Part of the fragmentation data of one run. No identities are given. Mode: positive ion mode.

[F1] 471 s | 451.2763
{"peaks": [[451.277, 100], [395.214, 16], [449.329, 11], [449.421, 10], [245.233, 8], [133.089, 8], [229.161, 7], [448.316, 6], [89.063, 6], [435.342, 6], [233.160, 4], [95.088, 4], [367.259, 4], [205.159, 3]]}

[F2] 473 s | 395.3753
{"peaks": [[159.120, 100], [145.104, 96], [395.376, 71], [147.120, 55], [133.103, 46], [95.087, 35], [173.136, 27], [81.072, 26], [105.072, 25], [157.104, 25], [131.087, 25], [161.136, 22], [107.088, 21], [199.152, 18]]}

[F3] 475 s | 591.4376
{"peaks": [[411.370, 100], [589.440, 77], [412.374, 33], [591.446, 5], [413.377, 5]]}

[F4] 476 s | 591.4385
{"peaks": [[411.371, 100], [589.441, 92], [412.374, 31], [413.378, 5]]}

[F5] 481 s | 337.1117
{"peaks": [[337.111, 100], [335.352, 8], [98.978, 5], [335.184, 5], [95.087, 3], [177.012, 3], [335.304, 3]]}

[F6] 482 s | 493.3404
{"peaks": [[493.340, 100], [449.312, 30], [450.317, 17], [491.343, 17], [441.218, 6], [467.324, 5], [439.201, 4], [491.406, 4], [339.227, 4], [133.086, 3], [490.389, 3], [451.316, 3], [468.328, 3], [89.063, 3]]}

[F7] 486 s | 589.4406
{"peaks": [[589.441, 100], [587.422, 8], [411.371, 4], [586.439, 2], [586.400, 2], [317.176, 1], [337.109, 1], [386.381, 1], [393.355, 1], [586.901, 1], [412.369, 1], [133.089, 1], [586.496, 1], [587.891, 1]]}

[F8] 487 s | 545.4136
{"peaks": [[545.413, 100], [543.393, 5], [337.112, 2], [542.467, 2], [543.345, 2], [543.464, 2], [261.134, 1], [158.120, 1], [233.084, 1], [386.388, 1], [374.393, 1], [542.395, 1], [125.099, 1], [357.233, 1]]}

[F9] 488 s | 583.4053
{"peaks": [[583.406, 100], [580.393, 2], [581.384, 2], [580.489, 2], [581.480, 2], [117.092, 2], [89.065, 1], [262.999, 1], [535.314, 1], [133.089, 1], [519.295, 1], [267.160, 1], [580.888, 1], [261.135, 1]]}

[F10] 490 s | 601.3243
{"peaks": [[601.324, 100], [315.103, 40], [545.261, 17], [259.039, 16], [527.250, 15], [179.072, 15], [471.186, 11], [499.252, 10], [599.424, 7], [316.106, 5], [528.249, 5], [501.268, 5], [546.265, 5], [500.254, 4]]}

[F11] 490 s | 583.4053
{"peaks": [[583.406, 100], [263.002, 10], [235.005, 5], [180.993, 5], [264.003, 5], [581.419, 4], [581.367, 3], [188.998, 2], [580.396, 2], [152.999, 2], [581.481, 2], [244.990, 2], [580.367, 2], [580.479, 2]]}

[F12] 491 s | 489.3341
{"peaks": [[487.370, 100], [489.333, 79], [486.362, 38], [487.294, 20], [471.360, 11], [472.360, 10], [486.320, 9], [386.384, 8], [411.337, 8], [162.027, 7], [449.303, 6], [90.980, 5], [240.919, 5], [125.101, 5]]}

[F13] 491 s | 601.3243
{"peaks": [[601.324, 100], [315.104, 39], [545.262, 18], [259.040, 16], [527.249, 16], [179.072, 13], [499.253, 11], [471.186, 9], [316.108, 6], [546.264, 5], [501.268, 5], [443.190, 4], [528.253, 4], [599.426, 4]]}

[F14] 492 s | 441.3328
{"peaks": [[441.328, 100], [423.338, 11], [438.386, 8], [149.099, 7], [439.367, 7], [165.094, 6], [439.321, 5], [439.399, 5], [340.285, 5], [424.336, 4], [439.281, 4], [147.117, 4], [199.115, 3]]}

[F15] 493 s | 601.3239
{"peaks": [[601.325, 100], [315.103, 39], [545.260, 17], [259.039, 17], [527.249, 16], [179.072, 14], [499.254, 12], [471.186, 10], [316.107, 6], [501.269, 5], [546.264, 5], [528.251, 5], [443.191, 4], [599.425, 3]]}

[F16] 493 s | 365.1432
{"peaks": [[365.145, 100], [363.379, 21], [243.102, 6], [297.244, 3]]}

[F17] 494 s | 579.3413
{"peaks": [[263.000, 100], [180.993, 47], [235.006, 27], [244.991, 20], [319.065, 14], [264.004, 12], [199.003, 11], [577.417, 9], [219.009, 9], [237.056, 7], [216.994, 7], [576.427, 7], [449.206, 7], [152.999, 6]]}

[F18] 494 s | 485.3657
{"peaks": [[485.360, 100], [483.402, 32], [482.410, 25], [464.403, 16], [465.404, 9], [482.289, 7], [482.352, 6], [483.309, 6], [443.322, 4], [165.095, 4], [464.327, 3], [294.227, 2], [465.340, 2]]}

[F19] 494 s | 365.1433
{"peaks": [[365.142, 100], [363.379, 22], [363.351, 9], [243.101, 9], [300.891, 5], [90.980, 4], [362.367, 4], [245.077, 4]]}

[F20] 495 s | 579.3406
{"peaks": [[263.001, 100], [180.994, 53], [235.006, 27], [244.989, 20], [577.417, 19], [576.423, 13], [319.062, 12], [264.005, 12], [219.009, 11], [199.004, 10], [237.055, 9], [162.981, 8], [152.997, 8], [216.992, 6]]}

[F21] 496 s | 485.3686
{"peaks": [[485.367, 100], [482.410, 14], [483.355, 12], [483.406, 12], [464.402, 10], [483.307, 4], [443.324, 3], [482.337, 3], [465.403, 3]]}

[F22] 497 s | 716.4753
{"peaks": [[716.478, 100], [399.219, 4], [714.463, 2], [714.508, 2], [713.481, 2], [177.117, 2], [283.275, 2], [133.089, 2], [714.973, 2], [166.095, 1], [188.107, 1], [713.963, 1], [89.063, 1], [337.112, 1]]}

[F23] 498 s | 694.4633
{"peaks": [[694.465, 100], [691.512, 19], [692.513, 8], [177.118, 2], [133.088, 2], [89.063, 2], [337.112, 2], [144.081, 2], [166.094, 1]]}

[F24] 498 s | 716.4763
{"peaks": [[716.478, 100], [399.218, 5], [283.270, 3], [714.486, 3], [713.482, 3], [133.088, 2], [177.115, 1], [714.927, 1], [400.218, 1], [284.272, 1], [89.059, 1], [713.974, 1], [377.225, 1], [144.079, 1]]}

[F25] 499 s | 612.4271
{"peaks": [[612.428, 100], [609.424, 7], [609.918, 5], [610.430, 3], [609.351, 2], [283.267, 2], [610.367, 1], [315.103, 1], [609.502, 1], [610.498, 1], [610.913, 1], [596.515, 1], [117.094, 1], [317.180, 1]]}

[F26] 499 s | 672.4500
{"peaks": [[672.452, 100], [669.465, 2], [283.271, 2], [670.454, 2], [133.089, 1], [144.082, 1], [89.062, 1], [177.116, 1], [377.223, 1], [669.951, 1], [670.946, 1], [166.094, 1], [333.201, 1], [221.146, 1]]}

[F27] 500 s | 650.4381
{"peaks": [[650.438, 100], [337.112, 39], [647.482, 11], [338.116, 5], [648.487, 5], [648.447, 3], [133.089, 2]]}

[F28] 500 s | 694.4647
{"peaks": [[694.465, 100], [691.512, 13], [692.513, 6], [133.089, 2], [144.081, 2], [337.114, 2], [89.061, 2], [691.949, 1], [177.117, 1], [690.937, 1], [377.224, 1], [339.292, 1], [166.093, 1], [421.249, 1]]}

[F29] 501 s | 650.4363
{"peaks": [[650.436, 100], [337.112, 50], [647.484, 14], [338.114, 8], [648.486, 7], [648.442, 6], [339.293, 3], [519.268, 3], [133.088, 2]]}

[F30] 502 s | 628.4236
{"peaks": [[628.423, 100], [133.089, 2], [283.268, 2], [625.422, 2], [626.441, 2], [144.080, 1], [177.116, 1], [377.221, 1], [625.917, 1], [89.061, 1], [333.201, 1], [221.143, 1], [625.043, 1], [333.174, 1]]}

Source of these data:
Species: Homo sapiens
Acquired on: impact
This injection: material: Urine; method: C18 RP-UHPLC, positive mode, Bruker Maxis Impact
Data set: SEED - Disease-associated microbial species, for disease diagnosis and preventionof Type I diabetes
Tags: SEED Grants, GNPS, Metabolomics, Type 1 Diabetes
